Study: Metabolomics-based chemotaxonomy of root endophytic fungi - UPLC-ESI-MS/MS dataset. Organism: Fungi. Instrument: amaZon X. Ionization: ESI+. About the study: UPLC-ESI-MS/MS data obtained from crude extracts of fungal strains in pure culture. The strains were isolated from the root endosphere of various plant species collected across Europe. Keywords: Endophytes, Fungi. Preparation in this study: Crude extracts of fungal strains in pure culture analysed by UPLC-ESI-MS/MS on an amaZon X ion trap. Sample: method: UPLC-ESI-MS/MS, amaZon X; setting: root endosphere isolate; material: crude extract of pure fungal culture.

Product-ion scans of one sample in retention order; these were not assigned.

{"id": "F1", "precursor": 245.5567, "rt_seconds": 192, "x": [119.1323,120.0849,132.0216,143.1422,157.0205,159.0488,161.1013,171.0480,173.1108,199.1392,203.1014,209.1211,214.0774,217.0692,226.0449,227.1357,228.1313,229.0678], "relInt": [10,10,5,5,6,6,6,9,9,17,5,35,11,19,7,100,14,5]}

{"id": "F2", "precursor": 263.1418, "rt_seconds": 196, "x": [143.0375,161.1186,163.0258,171.0749,176.0079,177.0636,187.0778,189.1553,199.0993,203.1188,217.1294,227.0522,234.0474,234.9747,243.1317,244.0913,245.1300,246.0861], "relInt": [24,26,20,20,26,21,19,28,23,27,39,30,21,25,24,19,100,18]}

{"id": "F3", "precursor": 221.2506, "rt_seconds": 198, "x": [109.1449,119.0218,157.1469,160.1445,161.0528,163.1663,165.0532,175.0537,178.1780,179.0535,183.1368,188.7908,196.9902,201.0955,201.9527,203.0815,204.1421,212.1473], "relInt": [13,39,36,13,59,23,60,16,18,43,16,48,17,75,47,100,51,16]}

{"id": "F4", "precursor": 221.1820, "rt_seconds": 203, "x": [100.0825,108.9897,111.0682,121.0686,124.0529,161.1138,175.1828,177.1157,178.0287,179.1153,185.1156,191.1465,192.1157,195.8653,198.9900,201.0093,201.1902,203.0041], "relInt": [6,10,27,27,21,12,10,14,38,24,9,7,9,14,13,100,9,24]}

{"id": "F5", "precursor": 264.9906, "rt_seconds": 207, "x": [137.0442,145.0424,149.0322,155.0193,159.1029,161.0172,177.0488,189.0478,199.1193,207.1063,219.0127,220.0131,227.1201,234.9262,245.1414,246.2801,247.0612,247.2103], "relInt": [24,17,27,23,22,31,41,32,47,28,20,17,65,30,100,20,74,16]}

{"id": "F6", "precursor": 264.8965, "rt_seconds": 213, "x": [135.1050,149.0204,161.1852,163.0575,167.0077,175.0891,185.0843,189.1145,199.0853,203.1761,207.0291,217.1622,227.1440,229.0325,235.0760,245.1660,246.0287,247.0957], "relInt": [16,26,18,19,20,23,18,16,26,31,23,20,38,18,46,100,30,61]}

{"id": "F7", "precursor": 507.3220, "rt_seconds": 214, "x": [299.1758,418.0899,418.9982,422.9311,433.9651,442.8461,446.0161,447.9976,459.7618,463.0940,470.3609,479.0165,479.9615,487.7990,489.1642,489.7747,498.5226,501.1495], "relInt": [88,55,59,60,40,99,74,52,73,92,57,63,42,50,95,100,52,60]}

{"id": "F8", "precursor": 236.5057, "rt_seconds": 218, "x": [118.0831,137.1382,147.0822,161.0678,165.0744,174.0794,175.0801,175.9856,177.0298,179.1404,189.1186,191.0190,199.0456,207.0936,217.1344,218.1342,220.0764,221.1358], "relInt": [38,12,20,28,12,13,36,11,11,12,56,14,19,31,100,34,11,12]}

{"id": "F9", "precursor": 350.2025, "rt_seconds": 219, "x": [243.0221,243.8544,253.8107,260.8787,261.1180,289.0909,290.0496,296.0263,314.0540,322.0508,323.1917,325.9203,330.0519,330.9643,331.1545,332.0957,333.0950,343.0219], "relInt": [9,11,10,12,15,15,9,24,12,61,22,23,16,16,12,100,50,15]}

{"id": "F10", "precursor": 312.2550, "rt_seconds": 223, "x": [117.1505,145.0455,146.1035,177.0608,178.0488,188.0442], "relInt": [7,68,5,100,13,67]}

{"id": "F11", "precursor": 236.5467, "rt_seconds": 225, "x": [111.0114,118.0262,119.1447,123.1431,147.0922,159.1763,161.1633,163.1522,171.1755,173.0702,175.0764,175.9922,189.1340,190.1676,191.0932,207.0666,217.0751,218.1554], "relInt": [10,36,20,9,9,9,13,29,8,16,27,10,53,10,38,19,100,17]}

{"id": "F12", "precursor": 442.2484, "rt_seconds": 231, "x": [350.9684,354.0038,355.0229,364.9991,368.9799,369.9827,378.9831,380.0067,380.9893,398.0013,399.0265,405.9457,406.9638,416.0000,417.0497,423.9736,425.0095,426.0160], "relInt": [5,8,6,8,29,8,4,33,14,100,26,4,9,22,7,30,16,5]}
